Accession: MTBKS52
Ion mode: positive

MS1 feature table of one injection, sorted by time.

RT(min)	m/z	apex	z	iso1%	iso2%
16.93	215.123	2.4e1	-	-	-
16.93	304.961	2.3e1	-	-	-
16.94	619.541	5.4e1	-	-	-
16.94	595.557	5.3e1	-	-	-
16.94	589.506	5.2e1	-	-	-
16.94	629.527	3.5e1	-	-	-
16.94	611.586	3.5e1	-	-	-
16.94	704.628	3.4e1	-	-	-
16.94	635.570	3.3e1	-	-	-
16.94	586.494	3.2e1	-	-	-
16.94	542.540	1.8e1	-	-	-
16.95	624.582	5.9e1	-	-	-
16.95	593.538	4.8e1	-	-	-
16.95	508.446	3.2e1	-	-	-
16.95	670.547	2.7e1	-	-	-
16.95	585.478	2.6e1	-	-	-
16.95	669.561	2.3e1	-	-	-
16.95	554.530	4.6e1	-	-	-
16.95	631.529	4.0e1	-	-	-
16.95	642.547	3.8e1	-	-	-
16.95	186.147	1.9e1	-	-	-
16.95	640.635	1.9e1	-	-	-
16.96	565.492	3.5e1	-	-	-
16.96	601.499	3.0e1	-	-	-
16.96	821.495	2.9e1	1	59	-
16.97	627.501	3.0e1	-	-	-
16.97	544.431	1.9e1	-	-	-
16.98	146.986	3.1e1	-	-	-
16.98	312.172	2.1e1	-	-	-
16.99	226.170	3.8e1	-	-	-
16.99	175.144	3.4e1	-	-	-
17.00	284.173	8.3e1	-	-	-
17.00	392.295	7.7e1	-	-	-
17.00	254.240	6.6e1	-	-	-
17.00	240.226	5.7e1	-	-	-
17.00	679.659	5.2e1	-	-	-
17.00	304.292	4.5e1	-	-	-
17.00	323.313	4.2e1	-	-	-
17.00	296.279	2.6e1	-	-	-
17.00	915.370	2.1e1	-	-	-
17.01	268.253	6.0e1	-	-	-
17.01	282.272	4.7e1	-	-	-
17.01	391.271	3.3e1	-	-	-
17.01	209.149	2.5e1	-	-	-
17.01	410.292	1.5e1	-	-	-
17.01	1128.377	2.0e1	-	-	-
17.02	650.600	7.8e1	-	-	-
17.02	267.170	3.8e1	-	-	-
17.02	573.460	3.2e1	-	-	-
17.02	779.454	2.6e1	-	-	-
17.02	487.332	2.4e1	-	-	-
17.03	593.365	5.9e1	-	-	-
17.03	732.649	3.2e1	-	-	-
17.03	975.463	2.8e1	-	-	-
17.03	888.434	1.9e1	-	-	-
17.03	1021.546	1.9e1	1	79	-
17.03	968.510	1.8e1	-	-	-
17.04	616.519	5.8e1	-	-	-
17.04	630.549	5.5e1	-	-	-
17.04	656.567	3.4e1	-	-	-
17.04	547.452	2.9e1	-	-	-
17.04	754.658	2.0e1	-	-	-
17.04	513.498	1.7e1	-	-	-
17.05	853.382	7.6e1	1	57	-
17.05	581.536	5.7e1	-	-	-
17.05	645.558	4.1e1	-	-	-
17.05	670.578	3.7e1	-	-	-
17.05	1066.468	3.0e1	-	-	-
17.06	568.532	7.4e1	-	-	-
17.06	674.597	6.6e1	-	-	-
17.06	413.247	5.6e1	1	40	-
17.06	551.486	3.6e1	-	-	-
17.06	665.632	3.5e1	-	-	-
17.06	186.147	1.9e1	-	-	-
17.06	604.533	7.5e1	-	-	-
17.06	660.595	5.9e1	-	-	-
17.06	538.495	5.9e1	1	54	-
17.06	591.513	5.3e1	-	-	-
17.06	619.552	5.3e1	-	-	-
17.06	565.500	5.3e1	-	-	-
17.06	730.644	3.7e1	-	-	-
17.06	915.381	3.6e1	-	-	-
17.07	632.559	7.3e1	-	-	-
17.07	273.157	4.9e1	-	-	-
17.07	522.468	4.7e1	-	-	-
17.07	694.646	4.3e1	-	-	-
17.07	556.529	4.3e1	-	-	-
17.07	599.498	3.8e1	-	-	-
17.07	587.474	3.3e1	-	-	-
17.07	742.663	1.9e1	-	-	-
17.08	692.638	6.0e1	-	-	-
17.08	588.503	5.7e1	-	-	-
17.08	658.571	5.6e1	-	-	-
17.08	625.595	3.9e1	-	-	-
17.08	671.579	3.7e1	-	-	-
17.08	518.428	2.9e1	-	-	-
17.08	229.135	2.3e1	-	-	-
17.09	605.524	5.8e1	-	-	-
17.09	510.468	4.6e1	-	-	-
17.09	551.496	4.4e1	-	-	-
17.09	684.577	4.2e1	-	-	-
17.09	675.618	4.0e1	-	-	-
17.09	547.457	3.4e1	-	-	-
17.09	601.494	3.1e1	-	-	-
17.09	535.458	2.7e1	-	-	-
17.10	442.272	8.2e1	-	-	-
17.10	582.555	7.4e1	-	-	-
17.10	602.515	6.1e1	-	-	-
17.10	704.633	5.5e1	-	-	-
17.10	368.367	5.2e1	-	-	-
17.10	600.497	4.9e1	-	-	-
17.10	182.189	3.6e1	-	-	-
17.10	680.431	3.5e1	-	-	-
17.10	399.287	2.7e1	-	-	-
17.10	514.508	1.9e1	-	-	-
17.10	667.661	1.8e1	-	-	-
17.11	664.615	8.2e1	-	-	-
17.11	646.570	7.7e1	-	-	-
17.11	676.616	6.7e1	1	70	-
17.11	742.445	6.2e1	-	-	-
17.11	562.491	6.1e1	-	-	-
17.11	605.535	5.2e1	-	-	-
17.11	553.506	5.0e1	-	-	-
17.11	603.520	4.9e1	-	-	-
17.11	663.605	4.7e1	-	-	-
17.11	586.489	3.8e1	-	-	-
17.11	643.547	3.2e1	-	-	-
17.11	146.979	2.6e1	-	-	-
17.11	619.391	1.8e1	-	-	-
17.12	742.433	8.1e1	-	-	-
17.12	588.510	6.3e1	-	-	-
17.12	747.471	5.9e1	1	57	-
17.12	628.529	5.1e1	-	-	-
17.12	720.667	4.0e1	-	-	-
17.12	612.593	3.9e1	-	-	-
17.12	700.614	3.3e1	-	-	-
17.12	215.121	3.1e1	-	-	-
17.12	643.531	3.1e1	-	-	-
17.12	630.540	6.7e1	-	-	-
17.12	629.529	5.0e1	-	-	-
17.12	716.621	4.7e1	-	-	-
17.12	421.303	4.6e1	-	-	-
17.12	589.499	4.0e1	-	-	-
17.12	573.461	3.2e1	-	-	-
17.13	638.599	7.4e1	-	-	-
17.13	616.529	6.9e1	-	-	-
17.13	631.552	5.1e1	-	-	-
17.13	577.500	5.0e1	-	-	-
17.13	102.132	3.6e1	-	-	-
17.13	710.619	2.8e1	-	-	-
17.13	612.494	2.1e1	-	-	-
17.13	393.283	2.1e1	-	-	-
17.13	688.135	2.0e1	-	-	-
17.14	688.609	6.2e1	2	58	-
17.14	704.650	5.0e1	-	-	-
17.14	102.130	3.1e1	-	-	-
17.14	506.432	2.6e1	-	-	-
17.14	559.455	2.0e1	-	-	-
17.15	413.240	5.5e1	-	-	-
17.15	541.501	3.7e1	-	-	-
17.15	698.164	3.2e1	-	-	-
17.15	527.485	2.4e1	-	-	-
17.15	768.627	1.7e1	-	-	-
17.15	962.514	1.7e1	-	-	-
17.16	550.490	7.6e1	-	-	-
17.16	658.561	6.9e1	-	-	-
17.16	512.478	4.8e1	-	-	-
17.16	537.476	3.7e1	-	-	-
17.16	686.144	3.6e1	-	-	-
17.16	569.529	3.4e1	-	-	-
17.16	730.634	3.2e1	-	-	-
17.16	401.921	3.2e1	-	-	-
17.16	494.431	2.5e1	-	-	-
17.16	533.440	2.4e1	-	-	-
17.17	684.155	6.2e1	-	-	-
17.17	554.518	6.0e1	-	-	-
17.17	706.627	5.7e1	-	-	-
17.17	613.481	4.9e1	-	-	-
17.17	611.583	4.5e1	-	-	-
17.17	859.517	3.8e1	-	-	-
17.17	469.896	3.2e1	-	-	-
17.17	691.636	2.9e1	-	-	-
17.17	217.093	1.5e1	-	-	-
17.17	678.608	6.9e1	-	-	-
17.17	638.613	6.8e1	-	-	-
17.17	644.557	6.8e1	-	-	-
17.17	602.507	6.7e1	-	-	-
17.17	551.491	4.7e1	-	-	-
17.17	546.463	4.1e1	-	-	-
17.17	508.454	3.5e1	-	-	-
17.17	506.443	2.6e1	-	-	-
17.17	492.426	2.1e1	-	-	-
17.18	702.624	6.8e1	-	-	-
17.18	672.585	5.9e1	-	-	-
17.18	540.508	5.5e1	-	-	-
17.18	635.575	5.4e1	-	-	-
17.18	667.621	4.7e1	-	-	-
17.18	561.476	4.0e1	-	-	-
17.18	553.516	3.8e1	-	-	-
17.18	521.443	2.9e1	-	-	-
